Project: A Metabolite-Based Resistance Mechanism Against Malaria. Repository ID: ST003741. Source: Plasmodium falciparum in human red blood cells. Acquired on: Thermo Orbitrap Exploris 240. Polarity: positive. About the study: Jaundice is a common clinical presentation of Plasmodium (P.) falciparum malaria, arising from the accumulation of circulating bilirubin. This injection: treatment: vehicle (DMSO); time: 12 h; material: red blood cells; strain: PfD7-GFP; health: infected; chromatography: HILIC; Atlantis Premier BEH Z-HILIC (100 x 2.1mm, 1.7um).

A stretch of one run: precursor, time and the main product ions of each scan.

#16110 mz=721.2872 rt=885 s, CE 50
{"peakList": [[524.2402, 95], [662.1129, 100]]}

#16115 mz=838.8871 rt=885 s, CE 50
{"peakList": [[110.0715, 100], [120.0811, 65], [129.1028, 36], [439.4698, 31]]}

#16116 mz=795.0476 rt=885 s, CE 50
{"peakList": [[84.0806, 80], [110.0721, 100], [127.0261, 81], [473.5660, 76]]}

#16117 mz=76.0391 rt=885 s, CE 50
{"peakList": [[76.0395, 100]]}

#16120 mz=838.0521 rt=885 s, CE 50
{"peakList": [[110.0716, 100], [206.8855, 63], [223.7632, 65], [364.8672, 67]]}

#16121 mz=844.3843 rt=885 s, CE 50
{"peakList": [[401.1953, 93], [654.3609, 95], [715.7701, 100]]}

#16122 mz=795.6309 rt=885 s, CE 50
{"peakList": [[84.0808, 42], [89.0920, 34], [110.0716, 100], [452.2082, 37], [607.7626, 36], [607.8900, 38]]}

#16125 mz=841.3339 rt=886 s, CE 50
{"peakList": [[466.2810, 24], [484.2911, 29], [524.2414, 29], [538.2260, 30], [546.2629, 32], [553.3084, 42], [637.3226, 28], [654.3572, 100], [655.3618, 32], [656.3652, 29], [693.3871, 34], [713.4108, 25], [749.4435, 25], [767.4456, 100], [768.4501, 36], [813.4158, 23], [820.4834, 26], [831.1317, 26]]}

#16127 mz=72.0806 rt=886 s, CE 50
{"peakList": [[55.0541, 7], [72.0807, 100]]}

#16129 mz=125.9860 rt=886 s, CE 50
{"peakList": [[41.1471, 49], [83.6209, 60], [84.9598, 61], [108.0447, 100]]}

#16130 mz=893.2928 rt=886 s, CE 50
{"peakList": [[641.3796, 44], [654.3645, 60], [681.7768, 49], [767.4433, 100]]}

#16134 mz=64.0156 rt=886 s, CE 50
{"peakList": [[40.3300, 96], [41.4061, 93], [41.7844, 100], [44.1199, 92], [58.5518, 87]]}

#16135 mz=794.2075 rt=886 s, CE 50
{"peakList": [[110.0709, 88], [140.9678, 86], [385.4742, 96], [424.3962, 96], [467.8419, 100]]}

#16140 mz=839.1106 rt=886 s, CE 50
{"peakList": [[110.0714, 100], [120.0806, 84], [129.1020, 38], [141.8293, 34], [149.8138, 47]]}

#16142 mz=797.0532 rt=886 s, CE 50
{"peakList": [[441.1954, 27], [467.1888, 44], [471.2560, 23], [527.8000, 30], [538.2228, 31], [553.3132, 68], [637.3184, 32], [654.3587, 86], [655.3658, 34], [708.3514, 28], [738.7487, 23], [749.4409, 41], [767.4417, 100], [768.4489, 40], [769.4165, 32], [772.4297, 33]]}

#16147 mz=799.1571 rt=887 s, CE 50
{"peakList": [[799.3091, 74], [832.5048, 72], [863.7162, 79], [1142.9487, 82], [1197.9458, 100], [2194.6243, 78], [2942.0984, 78]]}

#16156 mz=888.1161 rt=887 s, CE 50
{"peakList": [[110.0717, 100], [118.0189, 33], [131.1301, 30], [730.9554, 32]]}

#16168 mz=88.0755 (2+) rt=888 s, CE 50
{"peakList": [[41.0820, 10], [42.0339, 10], [43.0178, 21], [58.6513, 9], [62.9901, 9], [70.0651, 64], [70.0695, 10], [77.2839, 9], [78.7543, 9], [88.0757, 100], [113.5778, 10], [123.1933, 8]]}

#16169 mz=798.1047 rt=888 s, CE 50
{"peakList": [[798.1206, 100], [3945.5371, 83], [5527.9282, 86]]}

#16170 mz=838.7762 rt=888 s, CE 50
{"peakList": [[110.0715, 100], [120.0813, 39], [129.1026, 35], [573.2961, 27]]}

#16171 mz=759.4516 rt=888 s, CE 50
{"peakList": [[415.0045, 86], [421.6833, 89], [427.2958, 96], [432.2566, 89], [440.2404, 79], [441.4303, 92], [461.3681, 93], [507.5666, 88], [562.8497, 82], [623.7410, 96], [670.8657, 92], [674.1229, 79], [707.6151, 92], [736.0082, 83], [744.4474, 91], [757.8670, 100]]}

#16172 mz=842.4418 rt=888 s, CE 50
{"peakList": [[691.0083, 85], [823.9716, 100]]}

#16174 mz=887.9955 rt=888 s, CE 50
{"peakList": [[110.0708, 100], [114.0959, 50], [115.0847, 51], [129.1026, 89], [159.9978, 49], [747.0795, 55]]}

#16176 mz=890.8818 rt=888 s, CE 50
{"peakList": [[467.1886, 25], [524.2471, 27], [538.2244, 22], [553.3115, 48], [637.3324, 35], [654.3563, 76], [655.3614, 37], [656.3640, 29], [749.4509, 24], [767.4395, 100], [768.4438, 29], [772.4158, 31], [772.9238, 29], [795.4216, 24], [820.4811, 32], [865.4520, 21], [866.5067, 42], [867.5099, 26]]}

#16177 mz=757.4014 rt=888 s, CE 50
{"peakList": [[637.3236, 65], [654.3646, 79], [664.8541, 73], [745.8228, 100]]}

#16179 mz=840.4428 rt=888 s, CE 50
{"peakList": [[430.4929, 80], [670.8494, 85], [767.4398, 100], [838.7886, 91]]}

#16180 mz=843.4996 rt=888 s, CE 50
{"peakList": [[418.6240, 85], [592.3252, 100], [767.4474, 81], [788.4224, 93], [810.9438, 89], [841.1104, 97]]}

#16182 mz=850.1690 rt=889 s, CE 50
{"peakList": [[771.7169, 100]]}

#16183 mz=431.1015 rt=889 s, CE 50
{"peakList": [[84.0446, 72], [86.0145, 45], [126.0346, 63], [130.0500, 62], [132.1435, 43], [177.0340, 100], [210.1403, 44], [231.0432, 93], [286.3074, 36], [375.4376, 43]]}

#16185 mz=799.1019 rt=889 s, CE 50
{"peakList": [[405.2243, 98], [729.0627, 100]]}

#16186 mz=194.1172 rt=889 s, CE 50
{"peakList": [[58.0651, 20], [107.0493, 13], [135.0441, 100], [194.1178, 49]]}

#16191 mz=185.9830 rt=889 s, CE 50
{"peakList": [[100.9671, 100]]}

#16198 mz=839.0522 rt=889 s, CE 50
{"peakList": [[92.0151, 27], [110.0716, 100], [120.0813, 24], [129.1035, 30]]}

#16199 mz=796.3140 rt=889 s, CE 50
{"peakList": [[796.9612, 90], [2523.5588, 86], [5038.5283, 100]]}

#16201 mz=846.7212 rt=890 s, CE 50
{"peakList": [[553.3161, 100]]}

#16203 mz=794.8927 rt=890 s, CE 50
{"peakList": [[91.6493, 79], [94.0632, 77], [130.9677, 81], [183.7666, 75], [193.5306, 100]]}

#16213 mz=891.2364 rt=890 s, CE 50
{"peakList": [[467.1902, 63], [484.2848, 39], [497.2192, 36], [524.2502, 37], [546.2655, 31], [553.3110, 66], [554.3027, 30], [637.3314, 35], [654.3601, 98], [655.3618, 67], [656.3723, 36], [749.4376, 41], [767.4443, 100], [768.4479, 70], [772.9175, 33], [807.4340, 32], [820.4886, 40], [866.5073, 35]]}

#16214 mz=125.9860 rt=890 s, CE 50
{"peakList": [[84.9597, 96], [108.0448, 100], [116.1270, 56]]}

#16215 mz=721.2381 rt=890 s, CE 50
{"peakList": [[459.2151, 100]]}

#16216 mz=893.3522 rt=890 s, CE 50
{"peakList": [[654.3519, 78], [767.4406, 100]]}

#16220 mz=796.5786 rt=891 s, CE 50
{"peakList": [[467.1870, 43], [608.1246, 37], [637.3307, 61], [654.3545, 81], [693.3837, 50], [749.4420, 45], [767.4406, 100], [772.4169, 49]]}

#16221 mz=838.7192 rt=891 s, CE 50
{"peakList": [[96.9704, 29], [110.0714, 100], [115.9905, 31], [120.0809, 51], [129.1022, 53], [145.1556, 36], [559.2236, 38]]}

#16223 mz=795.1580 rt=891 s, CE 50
{"peakList": [[110.0715, 96], [120.4154, 85], [143.4920, 80], [396.4541, 100], [566.1644, 82]]}

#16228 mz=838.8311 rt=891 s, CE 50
{"peakList": [[110.0712, 100], [120.0810, 60], [133.0047, 34], [274.9389, 34], [326.1302, 40], [622.1347, 34]]}

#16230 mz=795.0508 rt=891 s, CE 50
{"peakList": [[175.1192, 95], [336.3246, 90], [477.8952, 100], [686.0283, 87], [790.3763, 92]]}

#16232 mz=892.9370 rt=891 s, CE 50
{"peakList": [[553.3068, 63], [741.4097, 63], [767.4493, 100]]}

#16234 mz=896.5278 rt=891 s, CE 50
{"peakList": [[572.5087, 100], [804.1044, 93], [845.1858, 85]]}

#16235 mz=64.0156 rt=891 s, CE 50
{"peakList": [[43.2265, 100]]}

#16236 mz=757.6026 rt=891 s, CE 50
{"peakList": [[427.4854, 35], [462.5675, 33], [553.3069, 44], [621.3483, 64], [654.3598, 100]]}

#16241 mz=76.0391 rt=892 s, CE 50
{"peakList": [[40.5598, 64], [40.7299, 59], [50.4577, 67], [76.0393, 100]]}

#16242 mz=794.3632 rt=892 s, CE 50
{"peakList": [[88.0587, 85], [93.6863, 93], [102.0777, 87], [103.2525, 86], [718.4187, 100]]}

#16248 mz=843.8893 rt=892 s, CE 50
{"peakList": [[597.1668, 40], [654.3578, 58], [767.4484, 100]]}

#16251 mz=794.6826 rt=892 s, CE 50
{"peakList": [[471.4114, 100], [590.8232, 99]]}

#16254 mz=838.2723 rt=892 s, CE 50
{"peakList": [[110.0715, 100], [120.0809, 52], [163.3733, 40], [188.2530, 50], [228.4260, 64], [290.6171, 41], [547.6085, 43]]}

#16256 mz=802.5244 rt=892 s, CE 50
{"peakList": [[401.1056, 99], [483.5027, 100], [706.6223, 85]]}

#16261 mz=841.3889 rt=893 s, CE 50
{"peakList": [[400.1619, 24], [467.1883, 46], [527.7958, 24], [538.2277, 36], [546.2571, 27], [553.3102, 55], [554.2905, 27], [637.3183, 29], [654.3546, 92], [655.3605, 27], [656.3695, 27], [693.3870, 25], [749.4419, 41], [767.4407, 100], [768.4437, 46], [772.4239, 30], [820.4876, 35], [822.4055, 25]]}

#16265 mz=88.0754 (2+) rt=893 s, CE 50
{"peakList": [[43.0178, 20], [43.4853, 8], [47.9990, 8], [69.0180, 9], [70.0649, 56], [71.0491, 8], [75.1949, 10], [88.0755, 100], [101.6605, 9], [113.5631, 10]]}

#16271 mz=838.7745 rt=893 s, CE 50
{"peakList": [[110.0713, 100], [113.1511, 28], [120.0810, 42], [129.1024, 42], [163.1342, 36]]}

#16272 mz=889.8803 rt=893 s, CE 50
{"peakList": [[654.3586, 100], [767.4495, 85]]}

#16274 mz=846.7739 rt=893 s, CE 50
{"peakList": [[402.7750, 97], [518.9515, 100]]}

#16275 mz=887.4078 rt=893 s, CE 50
{"peakList": [[110.0713, 100], [129.1021, 38], [217.2707, 34], [318.9419, 30], [504.1454, 42]]}

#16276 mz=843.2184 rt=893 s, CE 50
{"peakList": [[843.2260, 100], [1054.6127, 89], [3088.5532, 96]]}

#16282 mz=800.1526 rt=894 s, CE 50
{"peakList": [[481.4313, 85], [619.8829, 100]]}

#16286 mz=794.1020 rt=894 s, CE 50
{"peakList": [[103.5690, 72], [110.0708, 100], [120.0808, 77], [210.5811, 74]]}

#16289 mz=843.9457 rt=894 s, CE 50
{"peakList": [[609.9641, 86], [610.3284, 87], [767.4468, 100]]}

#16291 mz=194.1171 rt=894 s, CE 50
{"peakList": [[58.0651, 33], [104.0541, 12], [107.0495, 21], [135.0439, 100], [194.1174, 59]]}

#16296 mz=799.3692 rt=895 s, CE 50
{"peakList": [[574.8774, 53], [654.3541, 76], [749.4951, 59], [796.9986, 100], [797.8582, 65]]}

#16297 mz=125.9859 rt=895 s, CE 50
{"peakList": [[44.7370, 58], [60.2037, 55], [61.2532, 55], [84.9596, 100], [108.0443, 75]]}

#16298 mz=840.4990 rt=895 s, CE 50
{"peakList": [[655.3679, 69], [767.4413, 100], [838.8866, 89]]}

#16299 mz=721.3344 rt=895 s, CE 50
{"peakList": [[721.2942, 100], [1094.0336, 58], [1693.2437, 56], [2414.0654, 72]]}

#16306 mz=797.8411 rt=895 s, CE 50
{"peakList": [[445.1943, 100]]}

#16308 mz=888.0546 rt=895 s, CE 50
{"peakList": [[110.0715, 100], [164.0239, 33]]}

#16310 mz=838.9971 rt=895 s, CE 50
{"peakList": [[104.1573, 23], [110.0712, 100], [120.0810, 44], [433.7307, 25]]}

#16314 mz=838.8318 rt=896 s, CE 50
{"peakList": [[94.9679, 28], [110.0713, 100], [119.9659, 25], [120.0807, 77], [129.1025, 55], [472.7271, 26]]}
